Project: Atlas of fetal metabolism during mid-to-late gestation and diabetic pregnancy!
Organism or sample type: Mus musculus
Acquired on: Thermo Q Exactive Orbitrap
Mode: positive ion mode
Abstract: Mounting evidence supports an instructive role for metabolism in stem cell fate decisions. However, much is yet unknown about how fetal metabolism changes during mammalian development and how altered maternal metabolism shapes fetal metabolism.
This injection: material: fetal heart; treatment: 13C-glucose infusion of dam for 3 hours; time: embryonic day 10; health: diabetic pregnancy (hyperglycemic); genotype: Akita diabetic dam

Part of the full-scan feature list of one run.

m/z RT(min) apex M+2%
171.1197 0.52 7.9e3 -
194.1536 0.63 5.9e3 -
234.1139 0.74 6.5e3 -
212.1081 0.91 1.8e4 -
196.0163 0.91 1.2e4 -
212.1052 1.08 5.0e4 -
171.1851 1.08 1.1e4 -
171.1200 1.08 8.5e3 -
212.0807 1.14 2.2e4 -
212.0515 1.14 1.9e4 -
212.1300 1.25 5.4e4 -
379.2084 1.40 4.1e5 -
479.3087 1.40 3.9e5 -
126.0790 1.40 3.8e5 -
484.7873 1.40 3.4e5 -
520.7966 1.40 2.7e5 -
667.9490 1.45 4.0e5 -
778.2293 1.45 3.8e5 -
463.7817 1.45 3.7e5 -
357.2134 1.45 3.5e5 -
568.4561 1.45 3.3e5 -
484.3041 1.50 4.0e5 -
464.1947 1.50 3.5e5 -
343.1980 1.50 3.3e5 -
374.9118 1.50 2.8e5 -
438.3777 1.54 4.1e5 -
433.3511 1.54 4.0e5 -
526.4304 1.54 4.0e5 -
418.3514 1.54 3.9e5 -
576.4095 1.54 3.8e5 -
471.3055 1.54 3.8e5 -
589.5648 1.54 3.7e5 -
810.5963 1.54 3.6e5 -
392.7685 1.54 3.6e5 -
364.3411 1.54 3.6e5 -
620.4357 1.54 3.5e5 -
387.3095 1.54 3.4e5 -
424.3623 1.54 3.2e5 -
283.2640 1.54 2.9e5 -
308.2936 1.54 2.9e5 -
